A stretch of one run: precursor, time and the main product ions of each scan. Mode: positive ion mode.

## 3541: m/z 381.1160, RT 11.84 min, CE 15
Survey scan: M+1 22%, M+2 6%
Ion m/z	relative abundance
62.0181	37.8
79.0470	67.6
94.9998	32.0
128.9065	29.7
128.9668	39.2
164.8704	28.4
172.8546	21.6
179.0280	27.0
193.0576	39.2
195.1318	41.9
202.0720	100.0
219.0598	43.2
252.8727	41.9
253.1053	20.3
282.2804	20.3
319.1188	31.1
354.2803	25.7

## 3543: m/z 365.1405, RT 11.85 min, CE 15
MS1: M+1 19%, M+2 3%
Ion m/z	relative abundance
56.9280	2.1
60.0152	3.8
67.0471	3.0
71.0814	2.1
88.0545	2.3
97.9938	2.8
109.0342	3.8
149.0945	4.4
165.7926	3.4
215.7645	2.8
250.1421	2.2
250.7890	2.6
251.8475	2.2
274.8958	4.3
276.1810	2.1
290.9351	2.3
291.2806	2.7
298.7981	4.4
303.0750	7.6
307.2961	2.2
317.8814	3.3
321.0163	2.5
321.1817	2.6
322.0732	2.6
354.7329	2.3
360.7151	2.9
361.4042	2.5
365.1411	100.0

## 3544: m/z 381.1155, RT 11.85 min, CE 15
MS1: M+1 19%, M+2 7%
Ion m/z	relative abundance
61.0387	70.3
69.9551	45.1
91.0474	86.2
122.8892	64.7
173.0542	100.0
177.0152	38.7
179.0305	64.7
180.0378	96.1
189.1270	41.1
191.1011	37.2
191.1370	62.7
197.0015	51.0
197.1631	47.0
203.0977	88.2
228.1504	37.2
247.0955	45.1
256.7778	39.2
257.1696	47.0
270.2877	41.2
288.8578	82.3
291.2931	76.5
293.1539	56.8
301.7365	86.2
302.7517	51.0
302.8042	60.8
341.1045	54.9
342.3064	82.3
374.6961	39.2

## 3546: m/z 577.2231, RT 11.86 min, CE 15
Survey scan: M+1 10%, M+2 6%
Ion m/z	relative abundance
111.0381	7.0
224.0159	10.3
230.9121	5.0
252.2894	4.2
271.9765	4.5
272.8421	15.3
305.1523	5.0
318.8962	6.1
319.1696	8.9
335.7707	4.5
387.6613	9.5
407.8718	15.3
408.9219	11.1
417.9671	5.9
419.1831	4.2
467.3242	5.3
473.1723	6.1
510.3709	5.3
563.2597	16.1
566.8923	6.1
577.2230	100.0

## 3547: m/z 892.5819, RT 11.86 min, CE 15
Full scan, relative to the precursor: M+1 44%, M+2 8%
Ion m/z	relative abundance
87.0381	4.7
89.0519	5.6
105.0637	14.7
133.0803	5.4
147.0753	8.6
211.0739	3.8
221.1339	2.7
224.1077	2.8
225.1211	6.0
225.1309	6.7
316.1935	5.7
373.2233	3.9
397.4162	3.3
505.3110	2.7
589.4977	4.4
681.9289	2.9
742.1910	3.4
805.9245	2.9
825.2353	3.5
828.1385	2.8
867.8072	3.1
875.5404	8.8
875.5635	16.0
876.5486	14.7
877.5616	4.5
878.5899	3.6
885.4973	2.8
892.5823	100.0

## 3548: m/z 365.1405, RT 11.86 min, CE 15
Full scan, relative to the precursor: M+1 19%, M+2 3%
Ion m/z	relative abundance
105.0613	1.3
110.9503	1.4
115.0445	1.5
118.9676	0.9
122.0668	1.3
123.1110	0.9
133.9789	1.2
135.0742	4.7
149.0945	1.0
159.1134	1.6
167.0700	1.8
171.0913	1.7
178.8871	2.0
183.8598	0.8
231.0782	1.7
233.9177	1.3
238.8893	0.8
304.1451	1.1
307.7542	1.6
310.1978	1.8
311.2047	1.2
326.1592	3.8
338.3690	3.9
351.3091	2.3
365.1402	100.0

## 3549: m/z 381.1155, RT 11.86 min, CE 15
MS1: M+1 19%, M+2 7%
Ion m/z	relative abundance
68.9653	15.1
92.0186	21.7
117.9794	15.1
133.0949	17.0
144.8526	59.4
146.0004	16.0
158.1211	13.2
158.9868	32.1
179.0316	35.8
180.0325	32.1
186.9763	13.2
191.1017	100.0
193.0969	52.8
200.8301	13.2
205.1227	50.0
214.1584	32.1
220.9378	18.9
235.0222	26.4
237.1110	34.9
238.0061	34.0
300.1111	14.1
311.0879	34.0
312.0708	52.8
319.1540	17.0
324.1518	20.8
337.8118	17.9
341.0294	16.0
363.2688	19.8

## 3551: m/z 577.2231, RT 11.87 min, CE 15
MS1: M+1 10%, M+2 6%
Ion m/z	relative abundance
228.8124	6.3
283.0724	4.6
324.2363	7.3
324.7287	4.6
355.2269	7.0
394.2070	6.6
401.9898	7.6
412.4301	19.9
424.0439	10.6
429.3081	15.2
465.2477	11.3
474.0180	9.9
477.7380	7.6
522.2278	15.9
531.1101	6.3
540.0115	5.6
547.1194	10.6
547.2229	12.9
577.2164	100.0
577.2285	37.3

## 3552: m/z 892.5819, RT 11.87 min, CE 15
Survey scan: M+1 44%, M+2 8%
Ion m/z	relative abundance
89.0526	15.2
90.0552	5.1
105.0630	21.2
121.0591	4.8
122.0619	2.3
133.0564	3.1
133.0776	2.1
149.0865	2.9
173.0947	2.9
181.1011	4.8
223.1061	3.4
223.1152	4.1
225.1227	8.3
251.1085	4.9
269.1537	2.9
343.2149	2.2
360.2540	2.3
371.2343	2.9
373.2174	3.7
464.8265	2.9
602.2675	2.3
703.4719	3.5
827.4786	2.8
859.7949	3.3
875.5519	15.3
876.5497	11.7
877.5569	7.5
892.5860	100.0

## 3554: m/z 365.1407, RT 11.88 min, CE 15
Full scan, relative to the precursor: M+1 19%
Ion m/z	relative abundance
54.9393	2.0
56.9221	2.1
90.0738	1.9
106.9923	5.5
110.0290	2.2
111.9892	2.1
131.0827	2.9
135.1127	3.6
145.0933	2.0
163.1078	4.0
164.0739	1.9
166.0770	2.9
178.2242	2.0
238.0671	2.2
243.0971	3.6
251.1936	2.1
254.8664	4.2
266.2325	2.6
268.1831	2.9
296.7198	2.5
312.7398	3.4
326.9776	2.1
334.7120	2.0
336.9478	2.9
349.7257	2.2
349.7651	2.2
357.3932	2.6
365.1407	100.0

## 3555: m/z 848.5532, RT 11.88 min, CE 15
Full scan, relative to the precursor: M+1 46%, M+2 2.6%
Ion m/z	relative abundance
87.0366	3.0
89.0531	3.6
105.0624	31.9
133.0793	7.7
135.0979	3.3
147.0735	2.8
175.0902	5.1
225.1248	20.2
253.1604	3.1
259.2716	4.2
269.1548	3.3
313.1844	3.2
327.1743	4.5
335.8377	4.2
356.2412	3.7
373.2206	14.7
374.0027	4.6
472.7491	3.1
518.7734	3.8
680.8652	3.2
689.3674	2.9
717.3069	3.1
727.4572	5.3
831.5118	4.5
831.5294	13.9
832.5267	11.0
840.2160	3.8
848.5514	100.0

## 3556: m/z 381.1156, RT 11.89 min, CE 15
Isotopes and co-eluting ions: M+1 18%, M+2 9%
Ion m/z	relative abundance
115.9582	20.8
149.0917	27.1
151.0740	79.2
152.9975	100.0
156.9743	20.8
174.9802	35.1
178.1438	76.6
179.0280	24.2
179.0323	47.0
184.0318	22.1
195.0277	48.0
195.0368	40.3
210.1033	77.9
219.0590	41.6
238.0917	31.2
250.9178	20.8
255.0592	45.5
264.1749	44.2
282.2445	39.0
283.8396	27.3
284.8329	29.9
300.1029	33.8
311.1184	23.4
326.2110	22.1
327.3335	23.4
341.0125	44.2
355.2889	36.4
362.0692	24.7

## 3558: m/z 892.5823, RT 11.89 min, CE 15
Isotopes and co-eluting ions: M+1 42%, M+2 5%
Ion m/z	relative abundance
73.0575	4.5
89.0520	10.7
105.0622	39.1
128.0522	4.8
133.0596	14.8
133.0798	26.0
133.0846	5.1
147.0756	15.6
177.1112	12.1
225.1257	4.0
231.2099	5.7
251.1456	6.1
269.1555	8.1
315.1865	4.0
325.2751	4.5
327.1749	8.6
373.2194	5.1
447.3183	4.4
447.4569	7.0
664.2989	4.0
674.0458	5.7
805.2092	7.9
873.8129	4.3
875.5519	11.0
876.5630	16.2
878.5736	4.0
886.3617	8.0
892.5851	100.0

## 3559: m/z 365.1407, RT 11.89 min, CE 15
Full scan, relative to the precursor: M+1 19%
Ion m/z	relative abundance
83.0781	1.1
85.0572	2.3
120.9693	0.9
135.1110	3.7
138.1348	1.3
149.0009	3.1
158.9922	1.0
169.0363	1.1
175.1096	2.6
180.1434	0.9
191.1391	1.1
205.0607	1.2
276.1229	0.9
281.1211	4.2
286.7080	1.3
296.3150	3.9
302.1629	0.9
302.8999	0.9
307.2752	1.0
308.0917	1.3
310.1123	2.6
312.2105	0.9
323.1692	1.2
332.1219	1.0
336.9432	1.0
348.3781	2.2
362.0731	1.1
365.1410	100.0

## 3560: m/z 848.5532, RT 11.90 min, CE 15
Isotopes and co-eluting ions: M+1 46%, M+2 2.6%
Ion m/z	relative abundance
79.0454	4.5
89.0519	5.5
105.0632	6.5
106.0668	6.5
121.0598	5.5
131.0802	8.3
133.0783	6.0
145.0562	4.2
147.0761	10.3
148.0770	5.9
181.8092	3.8
192.1084	4.0
225.1234	4.0
251.1407	6.3
254.1632	2.7
266.1737	2.7
313.1777	2.8
329.1925	3.5
448.2802	2.9
536.0966	2.6
549.3405	4.5
595.3536	2.7
727.4585	4.0
831.5373	11.9
832.5142	8.7
832.5366	7.0
833.5414	2.9
848.5533	100.0

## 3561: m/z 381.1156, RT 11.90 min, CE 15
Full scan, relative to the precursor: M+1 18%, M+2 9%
Ion m/z	relative abundance
96.9497	25.3
105.0657	76.1
116.9809	25.3
117.0628	26.8
132.8957	23.4
155.1024	39.4
155.9955	28.2
162.1169	31.0
165.0876	70.4
179.0303	100.0
180.0292	42.3
180.8623	32.4
181.0217	25.3
191.0316	31.0
194.1242	25.3
222.1259	40.8
237.9026	31.0
240.8378	25.1
270.7702	54.9
284.8340	40.8
295.2093	84.5
319.0681	25.3
326.2095	46.5
326.9818	97.2
354.2987	56.3
364.1101	32.4
373.1364	23.9
381.1161	84.5

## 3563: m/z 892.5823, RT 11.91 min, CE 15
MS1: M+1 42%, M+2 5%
Ion m/z	relative abundance
79.0473	5.7
113.0558	7.5
121.0619	12.9
131.0652	8.4
133.0773	5.6
133.0822	5.8
144.0832	5.0
211.1311	9.3
225.1266	25.4
243.2271	6.4
249.1261	26.5
265.7500	5.9
349.8593	5.0
355.2808	8.6
373.2197	25.0
418.2534	5.4
579.3654	6.6
651.1484	6.8
734.6094	6.4
762.4512	6.4
771.4884	5.2
772.4844	9.8
775.6271	6.6
808.4996	7.0
812.0900	6.4
853.5545	7.9
876.5518	21.1
892.5783	100.0

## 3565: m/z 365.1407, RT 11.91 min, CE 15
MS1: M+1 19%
Ion m/z	relative abundance
112.0100	2.9
123.9423	5.0
124.0708	7.0
129.0635	3.5
144.8794	5.5
155.8560	4.2
163.0693	3.8
170.0933	4.1
171.0171	3.5
191.1400	3.7
193.0184	5.9
203.7586	4.1
211.0517	3.3
223.0149	3.0
231.9978	3.8
233.1195	3.6
238.2331	3.7
243.0989	2.8
253.2409	3.2
262.1625	4.6
287.7823	4.9
288.3351	3.5
295.1342	4.3
311.9325	4.4
317.9966	4.0
333.1225	2.9
339.8361	3.1
365.1419	100.0

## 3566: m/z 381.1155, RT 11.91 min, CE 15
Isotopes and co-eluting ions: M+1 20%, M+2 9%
Ion m/z	relative abundance
52.0498	69.4
87.9527	69.4
93.0627	29.2
113.1278	36.1
128.9802	30.6
134.0949	54.2
148.0793	77.8
152.0986	51.4
179.0299	100.0
185.1302	38.9
193.1033	30.6
219.0624	69.4
224.8863	48.6
227.1377	38.9
253.8311	31.9
253.9087	63.9
267.2643	37.5
278.1196	30.6
282.8318	33.3
284.2427	36.1
296.1992	59.7
298.9529	47.2
303.1791	29.2
336.1344	63.9
340.2007	56.9
351.4014	38.9
357.1866	30.6
367.1675	66.7

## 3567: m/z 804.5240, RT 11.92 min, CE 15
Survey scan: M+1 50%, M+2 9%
Ion m/z	relative abundance
87.0381	4.7
105.0631	34.4
116.0578	4.7
121.0572	5.4
133.0811	14.2
147.0758	18.3
165.0853	3.6
175.0895	3.3
207.0981	3.6
223.1076	7.6
225.1252	27.3
226.1289	10.0
253.1600	3.8
269.1505	3.8
295.1699	4.4
329.7653	4.0
334.8549	4.2
369.7707	6.6
373.2193	6.8
543.0517	9.7
581.3575	3.6
683.4352	6.7
684.4169	5.5
709.2668	4.0
787.4965	11.9
788.4890	7.7
788.5034	12.5
804.5231	100.0

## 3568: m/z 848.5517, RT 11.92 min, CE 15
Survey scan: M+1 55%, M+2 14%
Ion m/z	relative abundance
77.0315	9.1
89.0537	18.6
105.0624	21.7
120.0860	5.7
121.0604	4.2
129.0635	6.6
179.0754	4.3
189.8859	4.3
251.1426	11.2
292.7573	9.0
373.2156	6.8
508.9862	9.5
526.1933	4.1
606.3757	6.8
607.6336	5.2
620.9556	4.4
681.4360	6.2
685.9575	6.1
695.9672	5.1
727.4589	5.5
792.1680	5.1
793.4778	4.8
805.5226	4.2
831.5325	3.8
832.5227	13.0
832.5385	4.4
833.5211	5.6
848.5474	100.0

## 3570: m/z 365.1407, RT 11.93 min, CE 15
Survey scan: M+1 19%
Ion m/z	relative abundance
71.9733	1.1
105.0274	1.6
121.0955	2.7
128.0573	1.3
145.0970	1.6
164.0699	1.3
184.0277	4.1
193.1271	3.6
195.1156	1.3
199.1456	2.8
216.9087	1.3
221.8987	1.3
231.8931	2.6
243.0966	8.8
248.0309	1.7
263.1768	2.5
293.1221	1.2
303.2146	1.7
307.1267	1.1
309.1475	1.8
323.1924	7.6
324.3232	1.1
344.2318	1.5
344.9899	1.3
347.2007	6.0
348.2441	1.1
357.7363	1.3
365.1419	100.0

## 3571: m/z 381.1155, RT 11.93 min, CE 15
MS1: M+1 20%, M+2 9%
Ion m/z	relative abundance
123.0749	32.5
139.9928	25.4
159.0362	23.8
178.1318	11.9
179.0303	17.5
179.1037	31.0
180.0353	100.0
229.1199	50.0
240.0726	23.0
240.1870	15.9
240.2270	19.8
243.0937	12.7
256.0709	31.0
258.8145	23.0
268.9614	36.5
296.0648	34.1
297.1323	14.3
336.1460	15.1
337.1178	24.6
342.1159	14.3
354.2836	34.1
354.3568	11.9

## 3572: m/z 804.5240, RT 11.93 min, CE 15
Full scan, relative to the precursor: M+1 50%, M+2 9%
Ion m/z	relative abundance
77.0315	6.3
91.0469	9.2
93.0634	6.1
102.0387	5.1
105.0650	33.8
118.0363	4.6
121.0577	8.1
133.0796	13.1
149.0905	4.9
161.1140	6.6
173.0894	7.3
225.1263	31.2
226.1307	6.9
251.1449	16.3
297.1869	5.4
299.1793	6.1
327.1734	5.0
373.2085	8.1
373.2208	17.4
461.2876	5.8
580.3657	6.4
684.4469	15.6
692.9030	5.3
771.3550	5.1
787.4849	20.0
788.5061	9.5
789.5082	10.8
804.5229	100.0

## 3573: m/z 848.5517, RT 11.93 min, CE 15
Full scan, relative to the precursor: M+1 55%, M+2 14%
Ion m/z	relative abundance
105.0607	9.4
105.0666	12.5
133.0818	3.6
134.0828	4.1
148.0666	3.0
165.0855	3.3
175.8649	3.4
225.1247	12.1
252.7445	4.6
265.1186	7.0
269.1470	4.4
313.1824	4.1
373.2213	6.9
473.9322	3.7
504.3339	7.1
505.3092	4.0
510.6961	4.1
531.5842	15.1
565.5421	11.1
606.4858	9.6
623.3907	8.4
639.3810	6.0
727.4432	4.9
753.7946	6.6
766.9635	5.9
831.5326	11.1
832.5234	4.0
848.5533	100.0

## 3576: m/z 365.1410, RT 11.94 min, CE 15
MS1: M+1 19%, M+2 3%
Ion m/z	relative abundance
64.0946	4.4
72.0021	3.4
105.0276	3.4
135.0715	4.1
135.1107	4.9
141.8636	5.4
146.8789	10.2
158.0636	3.7
158.8136	3.5
162.0466	4.5
163.0683	6.5
179.0070	5.0
191.1755	4.3
192.0024	3.9
213.8686	6.2
239.0901	3.3
243.0969	5.2
249.0966	5.2
251.0092	4.2
251.2461	4.1
256.8118	6.6
274.9184	4.5
298.0445	5.8
307.8986	3.9
321.1515	4.0
326.1940	9.2
327.7084	5.9
365.1408	100.0

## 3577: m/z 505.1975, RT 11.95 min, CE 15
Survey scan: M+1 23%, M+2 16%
Ion m/z	relative abundance
147.0603	3.5
213.7721	5.9
213.9216	3.3
222.0835	5.3
227.2006	5.5
255.2286	4.4
286.8821	4.9
292.2527	5.9
294.1451	3.5
300.2278	4.5
300.7886	5.3
303.0674	4.4
327.8579	4.4
345.1979	8.9
347.3184	4.1
383.1242	5.8
386.0698	3.5
392.7588	7.3
399.2902	4.4
447.8130	8.0
463.3802	4.9
467.1616	5.0
471.2572	3.9
487.1039	6.1
489.2229	5.8
489.3051	4.1
495.1917	5.9
505.1971	100.0

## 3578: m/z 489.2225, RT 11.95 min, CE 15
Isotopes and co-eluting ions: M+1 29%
Ion m/z	relative abundance
99.0750	1.4
108.9709	1.2
191.0356	1.6
218.9496	1.9
224.0449	1.5
225.1120	6.7
238.9998	1.0
284.9602	1.6
300.7447	1.5
307.3114	1.1
307.3632	1.0
328.9959	0.8
361.0710	0.9
381.4277	2.0
389.7283	1.6
391.2397	1.4
395.2068	2.6
395.2176	1.5
397.2228	1.3
408.1278	1.6
411.2910	0.9
417.1964	2.0
442.7110	0.9
442.7533	1.2
451.2200	0.9
484.0085	1.6
484.3828	3.7
489.2219	100.0

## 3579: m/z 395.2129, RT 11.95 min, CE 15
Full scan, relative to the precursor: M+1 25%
Ion m/z	relative abundance
68.0409	14.8
81.0625	60.7
83.0792	27.4
98.9775	18.5
102.9482	37.0
102.9877	14.1
119.0806	34.8
121.0955	19.9
128.9817	28.1
138.1201	43.7
172.8610	23.7
179.0275	23.7
191.1039	17.0
196.0250	17.8
214.1462	43.7
223.1409	14.8
225.1100	94.8
225.2839	25.2
238.8603	17.8
272.8214	14.1
284.1032	82.2
299.0247	20.7
299.1606	41.5
303.2314	17.8
318.1410	31.9
340.1685	30.4
349.0950	17.0
395.2149	100.0

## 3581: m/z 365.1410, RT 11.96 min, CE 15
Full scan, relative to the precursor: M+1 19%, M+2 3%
Ion m/z	relative abundance
138.9781	3.2
177.0845	3.2
178.8831	2.5
189.9228	2.3
211.1087	4.4
244.0971	4.2
278.1533	4.9
283.1360	2.5
286.0480	13.9
305.2173	3.7
308.9811	3.5
309.2029	2.5
310.3652	3.4
311.2010	3.2
319.0267	8.2
331.9898	4.5
338.2216	2.5
361.8200	3.7
365.1414	100.0

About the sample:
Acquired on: Waters SYNAPT G2-S
